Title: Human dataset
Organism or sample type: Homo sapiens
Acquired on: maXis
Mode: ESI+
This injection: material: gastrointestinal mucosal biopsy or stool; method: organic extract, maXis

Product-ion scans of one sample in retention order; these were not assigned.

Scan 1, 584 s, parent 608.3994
1) 184.0538 = 100
2) 425.3522 = 33
3) 608.4011 = 21
4) 104.0963 = 20
5) 590.3904 = 8
6) 426.3615 = 8
7) 124.9864 = 6
8) 172.9983 = 6
9) 264.2426 = 6
10) 185.0548 = 5
11) 154.9943 = 5
12) 258.0784 = 4
13) 166.0434 = 4
14) 439.3574 = 4

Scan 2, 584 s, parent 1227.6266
1) 204.0645 = 100
2) 520.4542 = 92
3) 264.2403 = 58
4) 521.4565 = 39
5) 186.0543 = 30
6) 844.5261 = 17
7) 184.0525 = 14
8) 265.2450 = 14
9) 502.4455 = 13
10) 205.0676 = 13
11) 682.4933 = 13
12) 1006.5607 = 12
13) 126.0398 = 12
14) 538.4616 = 11

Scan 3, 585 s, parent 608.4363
1) 184.0646 = 100
2) 104.1017 = 39
3) 608.4365 = 24
4) 425.3821 = 24
5) 590.4273 = 15
6) 426.3890 = 13
7) 327.2153 = 10
8) 264.2579 = 8
9) 185.0683 = 7
10) 166.0546 = 7
11) 155.0039 = 6
12) 136.0551 = 6
13) 98.9789 = 5
14) 124.9923 = 5

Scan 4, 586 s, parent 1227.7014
1) 520.4852 = 100
2) 204.0775 = 89
3) 264.2563 = 70
4) 521.4886 = 38
5) 186.0671 = 20
6) 184.0642 = 19
7) 366.1217 = 17
8) 168.0579 = 16
9) 1006.6176 = 15
10) 205.0816 = 14
11) 522.4893 = 13
12) 682.5287 = 13
13) 265.2576 = 12
14) 502.4753 = 11

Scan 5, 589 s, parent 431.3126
1) 431.3143 = 100
2) 185.0090 = 29
3) 337.2092 = 28
4) 184.0716 = 24
5) 167.0194 = 22
6) 170.9912 = 21
7) 172.9923 = 20
8) 143.0011 = 19
9) 124.9993 = 18
10) 227.0601 = 16
11) 187.0040 = 16
12) 166.0619 = 15
13) 238.0755 = 15
14) 95.0837 = 14

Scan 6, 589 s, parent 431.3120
1) 431.3109 = 100
2) 296.8387 = 15
3) 185.0094 = 15
4) 176.9839 = 14
5) 257.1069 = 13
6) 201.0134 = 13
7) 193.0492 = 12
8) 124.1448 = 12
9) 380.3213 = 12
10) 225.0690 = 12
11) 126.9870 = 12
12) 172.9876 = 12
13) 321.1997 = 12
14) 124.0120 = 11

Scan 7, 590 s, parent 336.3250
1) 184.0732 = 100
2) 236.2387 = 41
3) 264.2700 = 33
4) 124.9984 = 25
5) 185.0759 = 13
6) 237.2395 = 10
7) 98.9824 = 9
8) 166.0877 = 8
9) 149.1309 = 7
10) 123.1186 = 7
11) 107.0853 = 7
12) 265.2722 = 6
13) 121.1042 = 5
14) 123.0761 = 5

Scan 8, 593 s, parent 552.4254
1) 378.4015 = 100
2) 550.4119 = 32
3) 155.0053 = 29
4) 379.4010 = 28
5) 98.9821 = 25
6) 396.4149 = 25
7) 506.3490 = 19
8) 142.0223 = 16
9) 184.0683 = 16
10) 397.4145 = 15
11) 509.3870 = 14
12) 192.0052 = 11
13) 125.9961 = 11
14) 510.2359 = 11

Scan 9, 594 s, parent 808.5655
1) 184.0690 = 100
2) 146.9784 = 63
3) 625.5028 = 41
4) 808.5647 = 40
5) 749.4925 = 29
6) 626.5041 = 23
7) 603.5220 = 19
8) 750.4970 = 17
9) 604.5247 = 8
10) 751.5010 = 5
11) 265.2475 = 4
12) 627.5111 = 3
13) 124.9962 = 3
14) 185.0705 = 3

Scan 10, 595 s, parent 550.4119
1) 378.4012 = 100
2) 379.4049 = 40
3) 396.4102 = 27
4) 550.4091 = 21
5) 397.4178 = 14
6) 155.0069 = 11
7) 532.3994 = 10
8) 476.3777 = 7
9) 98.9812 = 6
10) 380.4106 = 6
11) 547.4354 = 5
12) 184.0689 = 5
13) 378.4660 = 5
14) 124.9957 = 4

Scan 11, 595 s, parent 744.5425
1) 184.0688 = 100
2) 603.5222 = 33
3) 604.5286 = 12
4) 185.0714 = 8
5) 605.5363 = 4
6) 339.2865 = 4
7) 682.4721 = 4
8) 309.2887 = 3
9) 606.5256 = 3
10) 186.0697 = 3
11) 122.1022 = 2
12) 306.2802 = 2
13) 308.3605 = 2
14) 664.0325 = 2

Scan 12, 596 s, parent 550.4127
1) 378.4019 = 100
2) 396.4115 = 37
3) 379.4035 = 28
4) 550.4109 = 26
5) 532.3994 = 12
6) 476.3743 = 11
7) 155.0057 = 10
8) 397.4169 = 9
9) 380.4070 = 7
10) 184.0702 = 4
11) 477.3804 = 3
12) 506.3435 = 3
13) 533.3972 = 3
14) 124.9945 = 2

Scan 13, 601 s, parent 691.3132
1) 691.3131 = 100
2) 184.0738 = 5
3) 635.2545 = 4
4) 185.0798 = 4
5) 370.1911 = 3
6) 204.0850 = 3
7) 689.5258 = 3
8) 230.9795 = 2
9) 169.0419 = 2
10) 369.1917 = 2
11) 636.2451 = 2
12) 283.2848 = 2
13) 656.3599 = 2
14) 327.2870 = 2

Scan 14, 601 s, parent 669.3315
1) 669.3313 = 100
2) 613.2699 = 89
3) 369.1854 = 80
4) 181.0252 = 55
5) 313.1183 = 48
6) 557.2007 = 47
7) 184.0732 = 30
8) 393.9634 = 28
9) 185.0954 = 28
10) 245.0951 = 24
11) 614.2678 = 24
12) 301.1568 = 22
13) 370.1890 = 22
14) 667.5126 = 22

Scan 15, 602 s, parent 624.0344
1) 622.0294 = 100
2) 540.0065 = 13
3) 477.9885 = 9
4) 558.0142 = 5
5) 393.9704 = 4
6) 624.0358 = 3
7) 475.9931 = 3
8) 415.9719 = 3
9) 541.0106 = 3
10) 331.9547 = 2
11) 455.9889 = 2
12) 413.9744 = 2
13) 289.9416 = 2

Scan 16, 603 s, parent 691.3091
1) 691.3105 = 100
2) 184.0699 = 7
3) 314.2682 = 4
4) 293.2083 = 3
5) 546.4030 = 3
6) 299.2605 = 3
7) 365.1467 = 3
8) 113.0615 = 3
9) 635.2528 = 3
10) 636.2347 = 3
11) 158.9992 = 2
12) 284.2869 = 2
13) 133.1020 = 2
14) 139.0515 = 2

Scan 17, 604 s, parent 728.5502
1) 337.2696 = 100
2) 339.2850 = 29
3) 338.2734 = 24
4) 392.2887 = 22
5) 184.0703 = 12
6) 587.5292 = 9
7) 307.2951 = 9
8) 340.2882 = 9
9) 294.3097 = 7
10) 135.1140 = 7
11) 393.2878 = 7
12) 149.1291 = 5
13) 123.1149 = 5
14) 263.2326 = 5

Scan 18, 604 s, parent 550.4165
1) 378.4043 = 100
2) 550.4178 = 25
3) 379.4070 = 20
4) 396.4135 = 18
5) 476.3828 = 14
6) 397.4229 = 9
7) 532.4059 = 8
8) 506.3510 = 7
9) 155.0093 = 7
10) 477.3751 = 7
11) 398.4144 = 6
12) 184.0686 = 5
13) 533.4116 = 5
14) 198.0759 = 5

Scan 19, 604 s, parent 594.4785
1) 184.0712 = 100
2) 104.1056 = 98
3) 594.4784 = 93
4) 151.0732 = 55
5) 416.3608 = 35
6) 175.0719 = 25
7) 124.9979 = 25
8) 592.4625 = 14
9) 152.0790 = 12
10) 185.0742 = 12
11) 166.0595 = 12
12) 482.3737 = 12
13) 217.0844 = 11
14) 483.3672 = 10

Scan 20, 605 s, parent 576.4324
1) 404.4219 = 100
2) 422.4275 = 72
3) 405.4230 = 49
4) 155.0074 = 34
5) 576.4293 = 32
6) 175.0732 = 30
7) 423.4325 = 28
8) 217.0845 = 20
9) 184.0719 = 19
10) 482.3705 = 18
11) 502.3941 = 17
12) 478.3211 = 16
13) 399.2876 = 15
14) 558.4156 = 15

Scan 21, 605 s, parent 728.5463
1) 337.2675 = 100
2) 339.2823 = 28
3) 338.2731 = 27
4) 392.2856 = 15
5) 184.0708 = 13
6) 307.2949 = 12
7) 294.3091 = 10
8) 587.5293 = 7
9) 390.2717 = 7
10) 589.5435 = 6
11) 340.2894 = 6
12) 135.1140 = 5
13) 149.1288 = 5
14) 588.5294 = 5

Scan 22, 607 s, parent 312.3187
1) 312.3180 = 100
2) 144.1328 = 10
3) 102.0883 = 6
4) 116.1056 = 6
5) 98.9836 = 5
6) 130.1174 = 5
7) 161.0861 = 4
8) 271.2511 = 4
9) 149.0170 = 3
10) 205.9612 = 3
11) 240.2307 = 3
12) 267.1548 = 3
13) 103.0914 = 3
14) 254.1300 = 3

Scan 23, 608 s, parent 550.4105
1) 378.4018 = 100
2) 396.4109 = 26
3) 550.4084 = 26
4) 476.3694 = 17
5) 155.0040 = 15
6) 379.4071 = 13
7) 198.0457 = 12
8) 358.7418 = 12
9) 532.3971 = 11
10) 397.4153 = 10
11) 398.4174 = 10
12) 45.0221 = 10
13) 136.0118 = 10
14) 162.0766 = 10

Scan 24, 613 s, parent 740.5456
1) 184.0703 = 100
2) 146.9787 = 89
3) 681.4716 = 76
4) 740.5443 = 42
5) 535.5003 = 33
6) 279.2665 = 29
7) 682.4708 = 20
8) 560.4931 = 20
9) 684.4754 = 19
10) 683.4849 = 14
11) 603.5264 = 12
12) 537.5085 = 12
13) 164.9892 = 8
14) 376.1414 = 8

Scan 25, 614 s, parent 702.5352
1) 184.0706 = 100
2) 339.2839 = 57
3) 364.2553 = 18
4) 563.5299 = 13
5) 313.2707 = 10
6) 340.2887 = 10
7) 564.5325 = 7
8) 279.2617 = 7
9) 338.1908 = 7
10) 151.1451 = 7
11) 107.0820 = 7
12) 266.2821 = 7
13) 124.9976 = 6
14) 186.0737 = 6

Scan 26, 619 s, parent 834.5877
1) 184.0720 = 100
2) 146.9798 = 33
3) 834.5870 = 18
4) 775.5119 = 15
5) 651.5330 = 11
6) 652.5307 = 8
7) 773.5090 = 8
8) 649.5143 = 7
9) 777.5121 = 7
10) 750.4495 = 6
11) 653.5414 = 6
12) 832.5732 = 6
13) 774.5043 = 5
14) 653.4644 = 5

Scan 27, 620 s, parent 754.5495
1) 184.0673 = 100
2) 361.2617 = 68
3) 613.5366 = 30
4) 392.2786 = 16
5) 362.2657 = 15
6) 337.2604 = 12
7) 614.5369 = 11
8) 203.1729 = 9
9) 146.9785 = 9
10) 121.0983 = 9
11) 389.2924 = 9
12) 307.2886 = 8
13) 147.1138 = 8
14) 330.2697 = 8

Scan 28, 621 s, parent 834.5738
1) 184.0671 = 100
2) 651.5139 = 29
3) 146.9767 = 25
4) 775.5036 = 20
5) 834.5698 = 17
6) 832.5595 = 14
7) 649.4936 = 10
8) 652.5200 = 10
9) 629.5283 = 8
10) 630.5519 = 7
11) 627.5294 = 6
12) 185.0722 = 6
13) 653.5263 = 6
14) 776.5044 = 5

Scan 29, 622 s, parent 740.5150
1) 184.0628 = 100
2) 681.4454 = 24
3) 603.4976 = 21
4) 146.9732 = 17
5) 740.5168 = 10
6) 121.0959 = 9
7) 537.5010 = 8
8) 683.4545 = 7
9) 111.1072 = 6
10) 738.5018 = 6
11) 535.4789 = 5
12) 185.0657 = 5
13) 682.4564 = 5
14) 601.4903 = 5

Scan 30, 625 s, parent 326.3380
1) 326.3375 = 100
2) 256.2603 = 63
3) 257.2650 = 17
4) 215.8870 = 12
5) 285.2760 = 8
6) 109.0993 = 8
7) 202.0484 = 7
8) 216.2007 = 7
9) 284.6986 = 7
10) 261.8874 = 7
11) 310.3067 = 7
12) 225.0131 = 7
13) 230.8651 = 7
14) 173.0512 = 7

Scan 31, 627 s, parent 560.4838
1) 560.4836 = 100
2) 506.3802 = 22
3) 558.4517 = 19
4) 557.4576 = 16
5) 542.4729 = 15
6) 259.2562 = 15
7) 504.3627 = 15
8) 199.0131 = 13
9) 264.2742 = 12
10) 314.9964 = 12
11) 224.0465 = 12
12) 361.7165 = 12
13) 117.0661 = 12
14) 322.2239 = 12

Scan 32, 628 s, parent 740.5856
1) 184.0803 = 100
2) 740.5833 = 21
3) 146.9885 = 20
4) 603.5597 = 17
5) 683.5217 = 15
6) 681.5132 = 12
7) 682.5109 = 9
8) 280.2849 = 8
9) 185.0827 = 6
10) 537.5457 = 6
11) 558.5032 = 6
12) 559.5218 = 6
13) 361.2917 = 5
14) 535.5331 = 5

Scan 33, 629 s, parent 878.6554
1) 264.2784 = 100
2) 536.5263 = 58
3) 184.0813 = 53
4) 518.5144 = 39
5) 506.5131 = 38
6) 265.2806 = 31
7) 252.2782 = 24
8) 537.5301 = 22
9) 305.9883 = 21
10) 145.0575 = 16
11) 304.1066 = 16
12) 253.2818 = 15
13) 272.2703 = 15
14) 282.2863 = 13

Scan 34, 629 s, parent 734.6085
1) 184.0823 = 100
2) 554.5392 = 52
3) 282.2918 = 43
4) 572.5511 = 23
5) 555.5425 = 21
6) 300.3052 = 19
7) 264.2817 = 18
8) 536.5280 = 15
9) 185.0846 = 11
10) 283.2954 = 10
11) 573.5515 = 10
12) 272.2716 = 9
13) 537.5324 = 7
14) 556.5418 = 6

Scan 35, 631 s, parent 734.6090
1) 184.0815 = 100
2) 554.5395 = 48
3) 282.2918 = 43
4) 572.5508 = 23
5) 555.5430 = 20
6) 300.3023 = 19
7) 264.2820 = 18
8) 536.5264 = 12
9) 265.2657 = 11
10) 283.2949 = 11
11) 272.2710 = 10
12) 573.5547 = 9
13) 318.3160 = 6
14) 185.0859 = 6

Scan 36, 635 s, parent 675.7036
1) 338.3557 = 100
2) 321.3279 = 30
3) 339.3582 = 26
4) 303.3167 = 11
5) 322.3311 = 7
6) 149.1378 = 7
7) 212.2084 = 5
8) 135.1227 = 5
9) 128.1113 = 5
10) 226.2252 = 4
11) 304.3198 = 4
12) 156.1432 = 4
13) 109.1052 = 4
14) 254.2577 = 4

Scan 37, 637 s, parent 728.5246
1) 337.2575 = 100
2) 339.2711 = 29
3) 338.2618 = 26
4) 392.2754 = 20
5) 307.2859 = 13
6) 589.5291 = 13
7) 184.0648 = 12
8) 587.5127 = 9
9) 263.2227 = 7
10) 393.2759 = 7
11) 294.3011 = 7
12) 390.2526 = 6
13) 588.5128 = 6
14) 123.1107 = 5

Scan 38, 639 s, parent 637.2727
1) 637.2736 = 100
2) 449.1266 = 17
3) 453.4041 = 10
4) 581.2214 = 10
5) 239.0305 = 7
6) 582.2203 = 7
7) 295.0901 = 5
8) 159.0717 = 4
9) 450.1270 = 4
10) 184.0642 = 4
11) 583.2169 = 4
12) 271.1931 = 3
13) 283.0976 = 3
14) 393.0633 = 3

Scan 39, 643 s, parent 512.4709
1) 512.4711 = 100
2) 144.1017 = 17
3) 337.2220 = 11
4) 256.0169 = 11
5) 95.0842 = 10
6) 169.1671 = 9
7) 453.4385 = 9
8) 227.0644 = 9
9) 221.1192 = 9
10) 243.1396 = 8
11) 339.3022 = 8
12) 439.3361 = 8
13) 313.1417 = 8
14) 313.1734 = 8

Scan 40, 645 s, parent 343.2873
1) 184.0739 = 100
2) 264.2692 = 83
3) 124.9999 = 21
4) 265.2733 = 19
5) 96.0790 = 7
6) 185.0790 = 6
7) 186.0853 = 5
8) 256.2654 = 5
9) 98.9837 = 4
10) 166.0642 = 4
11) 266.2733 = 4
12) 208.2038 = 3
13) 86.0980 = 3
14) 264.0036 = 3

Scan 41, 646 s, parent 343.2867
1) 184.0736 = 100
2) 264.2686 = 69
3) 125.0001 = 28
4) 265.2721 = 25
5) 256.2648 = 8
6) 98.9836 = 7
7) 185.0739 = 7
8) 166.0619 = 4
9) 104.1085 = 4
10) 191.2340 = 3
11) 163.0714 = 3
12) 266.2784 = 2
13) 98.8931 = 2
14) 186.0772 = 2

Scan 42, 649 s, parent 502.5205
1) 264.2803 = 100
2) 184.0832 = 22
3) 265.2858 = 15
4) 191.0721 = 11
5) 295.1803 = 11
6) 158.1162 = 10
7) 399.1632 = 10
8) 376.2411 = 9
9) 150.0726 = 9
10) 167.0320 = 9
11) 269.2207 = 9
12) 423.1555 = 9
13) 172.9199 = 8
14) 162.9543 = 8

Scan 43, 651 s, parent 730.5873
1) 184.0779 = 100
2) 337.2820 = 75
3) 339.2955 = 27
4) 338.2852 = 19
5) 521.2750 = 14
6) 392.3005 = 13
7) 544.5101 = 12
8) 589.5711 = 10
9) 307.3053 = 10
10) 668.5082 = 9
11) 185.0807 = 8
12) 294.3232 = 8
13) 727.5804 = 8
14) 587.5544 = 8

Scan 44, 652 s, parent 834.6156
1) 184.0767 = 100
2) 834.6165 = 51
3) 146.9834 = 49
4) 651.5440 = 36
5) 775.5377 = 33
6) 652.5529 = 23
7) 776.5442 = 17
8) 185.0777 = 13
9) 773.5256 = 11
10) 774.5970 = 10
11) 777.5443 = 9
12) 630.5659 = 9
13) 649.5309 = 9
14) 832.5924 = 8

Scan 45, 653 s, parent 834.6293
1) 184.0810 = 100
2) 146.9871 = 61
3) 834.6301 = 49
4) 651.5555 = 31
5) 775.5524 = 24
6) 629.5699 = 18
7) 652.5586 = 18
8) 776.5569 = 15
9) 650.6005 = 12
10) 185.0852 = 12
11) 649.5349 = 11
12) 653.5625 = 10
13) 121.1076 = 9
14) 774.6079 = 8

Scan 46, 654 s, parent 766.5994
1) 184.0797 = 100
2) 146.9877 = 56
3) 707.5201 = 36
4) 766.6023 = 23
5) 185.0835 = 22
6) 279.2787 = 22
7) 709.5344 = 18
8) 708.5286 = 16
9) 389.3168 = 14
10) 583.5256 = 11
11) 666.5096 = 9
12) 542.5094 = 8
13) 341.3197 = 8
14) 629.5681 = 7

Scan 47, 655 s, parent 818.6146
1) 184.0765 = 100
2) 146.9839 = 19
3) 757.5280 = 15
4) 759.5310 = 13
5) 185.0796 = 12
6) 816.6042 = 11
7) 629.5616 = 9
8) 818.6186 = 7
9) 630.5615 = 7
10) 186.0815 = 7
11) 760.5519 = 5
12) 758.5279 = 5
13) 634.5306 = 5
14) 633.5300 = 4

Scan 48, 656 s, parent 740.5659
1) 184.0770 = 100
2) 683.5103 = 19
3) 146.9844 = 14
4) 537.5335 = 9
5) 684.5140 = 8
6) 603.5437 = 5
7) 740.5665 = 4
8) 681.4902 = 4
9) 125.0007 = 3
10) 185.0796 = 3
11) 265.2585 = 3

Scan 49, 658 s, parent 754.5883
1) 184.0775 = 100
2) 361.2824 = 45
3) 363.2990 = 30
4) 613.5698 = 16
5) 392.2997 = 14
6) 364.2988 = 12
7) 337.2843 = 11
8) 362.2857 = 10
9) 307.3060 = 10
10) 146.9850 = 8
11) 185.0820 = 8
12) 614.5701 = 6
13) 393.3036 = 6
14) 294.3208 = 6

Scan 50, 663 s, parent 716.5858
1) 184.0790 = 100
2) 264.2764 = 69
3) 518.5076 = 19
4) 252.2760 = 13
5) 536.5180 = 13
6) 265.2797 = 13
7) 519.5117 = 8
8) 339.2985 = 8
9) 282.2877 = 6
10) 698.5793 = 5
11) 506.5077 = 5
12) 253.2774 = 4
13) 125.0027 = 4
14) 520.5190 = 4

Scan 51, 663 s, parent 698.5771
1) 184.0791 = 100
2) 264.2772 = 16
3) 339.2985 = 16
4) 125.0037 = 9
5) 121.1023 = 7
6) 313.2813 = 6
7) 518.5112 = 6
8) 265.2771 = 6
9) 279.2821 = 6
10) 364.2752 = 5
11) 183.9729 = 5
12) 640.4506 = 4
13) 267.0454 = 4
14) 373.2798 = 4

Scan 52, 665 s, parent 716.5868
1) 264.2768 = 100
2) 184.0784 = 45
3) 518.5075 = 26
4) 252.2755 = 23
5) 265.2793 = 19
6) 536.5198 = 18
7) 282.2873 = 10
8) 519.5119 = 9
9) 506.5062 = 9
10) 537.5226 = 6
11) 698.5772 = 5
12) 520.5204 = 5
13) 272.2651 = 5
14) 507.5103 = 3

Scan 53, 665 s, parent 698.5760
1) 184.0779 = 100
2) 264.2758 = 70
3) 339.2994 = 19
4) 265.2799 = 17
5) 252.2765 = 13
6) 518.5091 = 12
7) 282.2890 = 11
8) 520.5143 = 8
9) 313.2895 = 8
10) 414.2357 = 8
11) 519.5120 = 7
12) 247.2521 = 7
13) 536.5142 = 7
14) 592.4380 = 7

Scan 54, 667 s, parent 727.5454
1) 184.0664 = 100
2) 668.4753 = 40
3) 544.4855 = 30
4) 337.2619 = 29
5) 146.9758 = 27
6) 727.5460 = 24
7) 669.4766 = 14
8) 339.2784 = 14
9) 589.5331 = 7
10) 545.4898 = 7
11) 392.2767 = 7
12) 670.4862 = 7
13) 185.0699 = 6
14) 338.2642 = 5

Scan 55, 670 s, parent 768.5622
1) 184.0675 = 100
2) 709.4915 = 38
3) 146.9771 = 35
4) 768.5649 = 32
5) 710.4958 = 22
6) 563.5203 = 16
7) 766.5511 = 13
8) 707.4802 = 12
9) 585.5057 = 9
10) 361.2618 = 7
11) 185.0715 = 7
12) 564.5225 = 5
13) 124.9953 = 5
14) 708.4810 = 5

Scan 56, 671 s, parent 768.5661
1) 184.0683 = 100
2) 709.4944 = 60
3) 768.5687 = 43
4) 146.9777 = 35
5) 563.5240 = 29
6) 710.4980 = 25
7) 766.5492 = 13
8) 707.4813 = 12
9) 708.4828 = 10
10) 564.5291 = 9
11) 279.2599 = 9
12) 585.5070 = 7
13) 185.0724 = 7
14) 629.5331 = 7

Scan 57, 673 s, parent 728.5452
1) 184.0682 = 100
2) 337.2645 = 45
3) 544.4909 = 23
4) 668.4796 = 19
5) 589.5396 = 19
6) 146.9786 = 17
7) 339.2789 = 14
8) 338.2671 = 12
9) 669.4860 = 11
10) 545.4960 = 9
11) 307.2941 = 8
12) 392.2815 = 8
13) 728.5545 = 8
14) 590.5435 = 6

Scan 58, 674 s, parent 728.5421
1) 184.0678 = 100
2) 337.2645 = 47
3) 668.4816 = 24
4) 544.4909 = 20
5) 339.2791 = 17
6) 146.9775 = 15
7) 338.2676 = 14
8) 589.5386 = 12
9) 545.4935 = 10
10) 669.4839 = 10
11) 392.2825 = 8
12) 307.2889 = 8
13) 185.0720 = 7
14) 340.2871 = 6

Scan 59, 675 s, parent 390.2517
1) 149.0194 = 100
2) 372.2566 = 27
3) 184.0667 = 24
4) 150.0194 = 13
5) 117.9810 = 12
6) 170.0233 = 11
7) 292.1067 = 11
8) 179.0057 = 10
9) 287.9632 = 10
10) 388.3426 = 10
11) 199.0157 = 10
12) 205.1594 = 9
13) 251.1178 = 9
14) 150.9589 = 9

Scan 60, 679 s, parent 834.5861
1) 184.0712 = 100
2) 146.9795 = 25
3) 651.5253 = 16
4) 834.5871 = 13
5) 775.5135 = 10
6) 776.5162 = 8
7) 652.5277 = 6
8) 185.0741 = 5
9) 688.4814 = 4
10) 687.4780 = 4
11) 629.5437 = 4
12) 222.0865 = 4
13) 777.5330 = 3
14) 649.5110 = 3

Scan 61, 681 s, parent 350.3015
1) 184.0778 = 100
2) 264.2741 = 43
3) 125.0041 = 21
4) 265.2751 = 18
5) 98.9857 = 13
6) 185.0783 = 12
7) 104.1115 = 10
8) 344.2898 = 9
9) 46.9339 = 9
10) 180.9877 = 9
11) 107.0876 = 9
12) 105.0751 = 8
13) 256.2670 = 8
14) 127.1622 = 8

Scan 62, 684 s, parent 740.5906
1) 184.0798 = 100
2) 740.5927 = 42
3) 556.5288 = 15
4) 683.5256 = 15
5) 146.9865 = 11
6) 681.5164 = 7
7) 597.5065 = 7
8) 680.5187 = 6
9) 603.5577 = 6
10) 684.5240 = 5
11) 516.5309 = 5
12) 184.1101 = 4
13) 601.5328 = 4
14) 599.5268 = 4

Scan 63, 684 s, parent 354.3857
1) 354.3857 = 100
2) 184.0803 = 51
3) 284.3057 = 48
4) 285.3092 = 13
5) 125.0034 = 10
6) 264.2758 = 10
7) 102.0949 = 5
8) 144.1427 = 5
9) 158.1587 = 4
10) 172.1806 = 4
11) 193.1671 = 3
12) 93.0033 = 3
13) 137.1396 = 3
14) 173.1878 = 3

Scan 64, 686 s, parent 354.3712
1) 354.3710 = 100
2) 284.2936 = 51
3) 184.0716 = 33
4) 264.2705 = 8
5) 285.3003 = 6
6) 185.0722 = 5
7) 124.9992 = 4
8) 158.1525 = 4
9) 102.0900 = 4
10) 312.3237 = 4
11) 283.6985 = 3
12) 287.3004 = 3
13) 111.0877 = 3
14) 143.0008 = 3

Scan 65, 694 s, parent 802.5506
1) 184.0765 = 100
2) 619.4807 = 17
3) 146.9830 = 11
4) 802.5513 = 10
5) 743.4747 = 9
6) 620.4849 = 7
7) 744.4783 = 6
8) 800.6280 = 6
9) 185.0796 = 6
10) 745.4824 = 3
11) 125.0028 = 3
12) 385.2783 = 2
13) 313.2784 = 2
14) 621.4902 = 2

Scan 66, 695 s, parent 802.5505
1) 184.0768 = 100
2) 619.4793 = 15
3) 802.5474 = 12
4) 146.9848 = 12
5) 743.4742 = 12
6) 620.4846 = 8
7) 744.4750 = 7
8) 185.0791 = 6
9) 597.4956 = 5
10) 800.6321 = 4
11) 124.9996 = 3
12) 745.4749 = 3
13) 598.5027 = 3
14) 186.0818 = 2

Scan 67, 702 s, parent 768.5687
1) 184.0694 = 100
2) 709.4993 = 13
3) 768.5661 = 13
4) 146.9778 = 9
5) 185.0727 = 5
6) 563.5281 = 4
7) 710.5015 = 4
8) 585.5107 = 3
9) 124.9975 = 3
10) 564.5302 = 2

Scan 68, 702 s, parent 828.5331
1) 184.0693 = 100
2) 146.9776 = 48
3) 645.4707 = 48
4) 828.5315 = 31
5) 769.4609 = 28
6) 646.4737 = 26
7) 770.4617 = 18
8) 185.0712 = 10
9) 376.1058 = 6
10) 388.1754 = 6
11) 613.3315 = 5
12) 771.4671 = 5
13) 647.4810 = 5
14) 623.4905 = 5

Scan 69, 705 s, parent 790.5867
1) 184.0801 = 100
2) 605.5720 = 70
3) 606.5749 = 27
4) 185.0822 = 12
5) 607.5794 = 9
6) 265.2620 = 9
7) 603.5580 = 7
8) 146.9875 = 5
9) 341.3171 = 5
10) 339.3015 = 5
11) 352.2976 = 5
12) 787.6323 = 4
13) 733.5384 = 3
14) 109.1045 = 3

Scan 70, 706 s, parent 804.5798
1) 184.0800 = 100
2) 146.9865 = 24
3) 621.5063 = 14
4) 804.5797 = 14
5) 745.5032 = 9
6) 622.5105 = 7
7) 599.5231 = 6
8) 746.5067 = 5
9) 185.0827 = 4
10) 600.5251 = 2

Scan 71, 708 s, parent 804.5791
1) 184.0799 = 100
2) 146.9867 = 25
3) 804.5796 = 18
4) 621.5065 = 15
5) 745.5032 = 13
6) 599.5220 = 8
7) 622.5092 = 8
8) 746.5076 = 6
9) 185.0832 = 4
10) 125.0038 = 3
11) 600.5278 = 2

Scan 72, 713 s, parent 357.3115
1) 184.0789 = 100
2) 264.2766 = 31
3) 236.2425 = 19
4) 116.0590 = 15
5) 201.2354 = 12
6) 265.2846 = 11
7) 264.2429 = 11
8) 211.0381 = 10
9) 266.2793 = 10
10) 165.1694 = 10
11) 157.9912 = 10
12) 185.0827 = 10
13) 313.2580 = 9
14) 98.9829 = 9

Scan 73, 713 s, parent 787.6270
1) 184.0791 = 100
2) 605.5680 = 16
3) 185.0820 = 12
4) 606.5725 = 5
5) 186.0830 = 3
6) 787.6255 = 2

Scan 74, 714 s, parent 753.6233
1) 184.0827 = 100
2) 694.5502 = 18
3) 570.5519 = 12
4) 363.3079 = 12
5) 361.2935 = 9
6) 146.9896 = 7
7) 571.5554 = 7
8) 753.6276 = 6
9) 185.0857 = 6
10) 695.5518 = 5
11) 613.5836 = 4
12) 392.3113 = 4
13) 125.0053 = 3
14) 337.2917 = 3

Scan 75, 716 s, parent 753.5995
1) 184.0774 = 100
2) 694.5267 = 16
3) 361.2783 = 16
4) 363.2951 = 12
5) 570.5334 = 12
6) 146.9848 = 11
7) 695.5324 = 9
8) 753.6002 = 8
9) 392.2979 = 8
10) 571.5358 = 7
11) 185.0800 = 6
12) 613.5643 = 6
13) 125.0021 = 5
14) 362.2844 = 5

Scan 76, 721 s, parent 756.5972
1) 184.0842 = 100
2) 146.9899 = 20
3) 754.5779 = 12
4) 571.5024 = 11
5) 695.5018 = 10
6) 549.5194 = 7
7) 363.3114 = 6
8) 572.5043 = 5
9) 185.0872 = 5
10) 756.5932 = 4
11) 696.5065 = 4
12) 125.0069 = 3
13) 694.5533 = 3
14) 364.3119 = 3

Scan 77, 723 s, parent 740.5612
1) 184.0824 = 100
2) 599.5332 = 31
3) 313.2899 = 12
4) 600.5349 = 12
5) 603.5632 = 6
6) 314.2917 = 5
7) 601.5370 = 5
8) 203.1905 = 4
9) 185.0861 = 4
10) 125.0060 = 3
11) 683.5364 = 3
12) 361.2908 = 3
13) 105.0735 = 3
14) 239.2478 = 3

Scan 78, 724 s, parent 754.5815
1) 184.0843 = 100
2) 146.9902 = 55
3) 754.5806 = 30
4) 571.5026 = 28
5) 695.5021 = 23
6) 549.5206 = 17
7) 696.5040 = 9
8) 185.0881 = 8
9) 550.5239 = 8
10) 572.5065 = 8
11) 361.2937 = 6
12) 363.3089 = 6
13) 337.2933 = 5
14) 147.9930 = 4

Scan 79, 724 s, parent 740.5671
1) 184.0844 = 100
2) 599.5385 = 19
3) 313.2898 = 13
4) 600.5413 = 9
5) 185.0877 = 7
6) 125.0065 = 4
7) 203.1915 = 3
8) 601.5443 = 3
9) 603.5695 = 3
10) 330.2969 = 3
11) 239.2507 = 2

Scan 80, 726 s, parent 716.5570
1) 575.5313 = 100
2) 184.0827 = 47
3) 576.5350 = 40
4) 577.5415 = 16
5) 339.3058 = 12
6) 263.2491 = 9
7) 123.1224 = 8
8) 239.2477 = 6
9) 95.0895 = 5
10) 109.1056 = 5
11) 121.1064 = 5
12) 135.1237 = 4
13) 378.2972 = 4
14) 337.2912 = 4

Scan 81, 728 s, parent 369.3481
1) 147.1149 = 100
2) 161.1305 = 67
3) 135.1149 = 39
4) 133.0997 = 31
5) 369.3468 = 28
6) 105.0684 = 27
7) 175.1458 = 25
8) 109.0993 = 25
9) 119.0837 = 23
10) 107.0837 = 22
11) 149.1298 = 22
12) 121.0991 = 20
13) 215.1774 = 14
14) 95.0840 = 14

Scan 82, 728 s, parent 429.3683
1) 165.0893 = 100
2) 177.0890 = 24
3) 205.1198 = 22
4) 163.1098 = 21
5) 191.1043 = 20
6) 429.3678 = 17
7) 149.0939 = 14
8) 166.0922 = 11
9) 219.1355 = 9
10) 175.1095 = 9
11) 137.0930 = 7
12) 233.1511 = 5
13) 177.1249 = 5
14) 187.1098 = 4

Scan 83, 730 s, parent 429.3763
1) 165.0922 = 100
2) 177.0918 = 26
3) 191.1076 = 24
4) 163.1127 = 20
5) 205.1237 = 17
6) 149.0970 = 14
7) 166.0952 = 13
8) 429.3755 = 8
9) 175.1123 = 7
10) 219.1392 = 7
11) 137.0964 = 6
12) 233.1543 = 5
13) 187.1127 = 5
14) 201.1288 = 5

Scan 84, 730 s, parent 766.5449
1) 184.0749 = 100
2) 625.5237 = 25
3) 626.5266 = 14
4) 339.2911 = 12
5) 185.0775 = 8
6) 627.5334 = 6
7) 340.2957 = 4
8) 763.6129 = 3
9) 265.2521 = 3
10) 203.1807 = 3
11) 330.2812 = 2
12) 269.2260 = 2

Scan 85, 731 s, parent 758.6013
1) 184.0831 = 100
2) 758.5992 = 13
3) 185.0839 = 13
4) 125.0045 = 5

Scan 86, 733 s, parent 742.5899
1) 184.0840 = 100
2) 601.5555 = 36
3) 605.5855 = 21
4) 602.5562 = 17
5) 603.5693 = 13
6) 339.3106 = 5
7) 308.3112 = 5
8) 265.2694 = 5
9) 185.0869 = 4
10) 604.5701 = 4
11) 135.1245 = 4
12) 125.0061 = 4
13) 263.2545 = 4
14) 109.1071 = 3

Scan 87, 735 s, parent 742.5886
1) 184.0855 = 100
2) 601.5590 = 82
3) 605.5890 = 30
4) 602.5624 = 30
5) 603.5716 = 21
6) 265.2693 = 10
7) 123.1249 = 7
8) 337.2943 = 7
9) 185.0891 = 5
10) 308.3155 = 5
11) 263.2528 = 5
12) 306.3014 = 5
13) 339.3127 = 5
14) 135.1255 = 5

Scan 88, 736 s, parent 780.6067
1) 184.0868 = 100
2) 146.9922 = 18
3) 780.6058 = 12
4) 597.5273 = 11
5) 721.5280 = 7
6) 575.5435 = 5
7) 598.5302 = 5
8) 185.0892 = 4
9) 722.5311 = 4
10) 125.0077 = 3
11) 576.5460 = 2

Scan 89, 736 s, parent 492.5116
1) 236.2533 = 100
2) 264.2865 = 39
3) 254.2653 = 24
4) 265.2894 = 14
5) 184.0909 = 11
6) 237.2566 = 10
7) 282.3007 = 9
8) 224.2495 = 9
9) 256.2831 = 8
10) 252.2861 = 8
11) 474.5004 = 7
12) 462.4989 = 6
13) 55.9055 = 6
14) 169.0512 = 6

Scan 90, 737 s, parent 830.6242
1) 184.0861 = 100
2) 647.5450 = 36
3) 830.6232 = 34
4) 771.5458 = 28
5) 146.9921 = 17
6) 648.5497 = 16
7) 625.5581 = 14
8) 772.5533 = 11
9) 649.5546 = 6
10) 339.3087 = 5
11) 626.5600 = 4
12) 265.2660 = 4
13) 627.5717 = 3
14) 210.1063 = 3

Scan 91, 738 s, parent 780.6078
1) 184.0867 = 100
2) 146.9920 = 21
3) 597.5266 = 14
4) 780.6070 = 13
5) 721.5280 = 11
6) 575.5429 = 7
7) 598.5321 = 6
8) 185.0892 = 4
9) 722.5297 = 4
10) 389.3307 = 4
11) 576.5474 = 3
